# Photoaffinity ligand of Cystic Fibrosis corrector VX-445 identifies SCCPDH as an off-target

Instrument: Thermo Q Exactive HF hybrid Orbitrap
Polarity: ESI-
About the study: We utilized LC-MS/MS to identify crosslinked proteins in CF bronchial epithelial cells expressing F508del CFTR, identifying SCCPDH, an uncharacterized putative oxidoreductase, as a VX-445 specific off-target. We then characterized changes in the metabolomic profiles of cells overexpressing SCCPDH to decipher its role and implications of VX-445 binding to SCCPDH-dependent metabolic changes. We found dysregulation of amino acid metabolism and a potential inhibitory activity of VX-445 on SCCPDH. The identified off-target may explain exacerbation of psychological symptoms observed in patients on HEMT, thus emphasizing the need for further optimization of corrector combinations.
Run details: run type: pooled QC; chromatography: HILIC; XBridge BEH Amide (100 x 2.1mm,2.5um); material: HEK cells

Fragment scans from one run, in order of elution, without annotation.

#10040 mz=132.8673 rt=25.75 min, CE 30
70.356 5
94.151 4
132.867 100

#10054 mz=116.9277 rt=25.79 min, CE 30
52.712 5
99.926 26
102.634 5
113.002 5
116.928 100

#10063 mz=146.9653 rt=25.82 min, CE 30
61.988 100
68.996 11
84.081 8

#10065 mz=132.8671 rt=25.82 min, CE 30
57.874 4
59.571 4
85.158 5
132.867 100

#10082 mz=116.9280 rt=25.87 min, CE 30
65.911 4
67.315 4
70.275 4
98.636 5
99.926 26
116.928 100

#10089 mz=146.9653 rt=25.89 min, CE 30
61.988 100
87.170 7
102.948 12

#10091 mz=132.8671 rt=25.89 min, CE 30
53.248 4
59.113 4
87.500 4
93.568 4
98.074 3
128.904 4
132.867 100

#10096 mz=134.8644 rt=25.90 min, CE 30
115.946 4
119.148 4
134.865 100

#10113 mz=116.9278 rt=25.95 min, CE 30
56.391 4
99.926 21
116.928 100

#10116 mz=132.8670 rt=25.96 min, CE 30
55.895 4
56.268 5
58.217 4
65.881 5
132.867 100

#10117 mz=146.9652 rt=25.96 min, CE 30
61.988 100
68.996 12
102.949 8

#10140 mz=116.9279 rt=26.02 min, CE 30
99.920 5
99.926 29
116.928 100

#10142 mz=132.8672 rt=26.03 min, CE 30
52.719 4
64.582 4
132.867 100

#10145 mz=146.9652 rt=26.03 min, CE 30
61.988 100
62.088 8
68.996 13

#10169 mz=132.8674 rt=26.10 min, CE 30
114.701 5
125.591 4
132.867 100

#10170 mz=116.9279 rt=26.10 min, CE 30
64.512 4
98.733 4
99.926 21
116.928 100

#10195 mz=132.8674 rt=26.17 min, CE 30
73.592 5
132.867 100

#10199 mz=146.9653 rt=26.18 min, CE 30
59.787 10
61.988 100
62.521 10
68.996 16
81.530 9

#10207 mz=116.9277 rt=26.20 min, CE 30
60.569 4
99.926 25
116.928 100

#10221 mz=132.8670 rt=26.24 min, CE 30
66.683 4
70.852 4
73.328 4
76.529 5
80.729 4
132.867 100

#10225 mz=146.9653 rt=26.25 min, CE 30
61.988 100
62.729 8
68.996 15
70.730 9
78.575 8
91.547 8
92.187 8
137.810 9

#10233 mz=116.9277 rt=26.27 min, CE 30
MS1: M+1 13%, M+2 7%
65.027 5
73.030 6
99.926 25
116.928 100

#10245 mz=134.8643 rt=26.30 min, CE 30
54.049 4
134.864 100

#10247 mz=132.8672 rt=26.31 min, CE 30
73.417 5
132.867 100

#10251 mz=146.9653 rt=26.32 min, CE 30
61.988 100
68.996 15
88.976 9
102.949 13

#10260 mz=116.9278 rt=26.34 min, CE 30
73.446 4
79.938 5
99.926 22
116.928 100

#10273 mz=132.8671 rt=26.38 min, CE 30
57.327 5
57.555 4
132.867 100

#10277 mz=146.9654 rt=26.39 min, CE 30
61.988 100
68.895 8
68.996 13
102.948 9

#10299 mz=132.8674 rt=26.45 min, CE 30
54.724 4
70.755 4
100.401 5
132.867 100

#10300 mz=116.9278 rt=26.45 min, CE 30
97.930 4
99.926 27
104.005 5
116.928 100
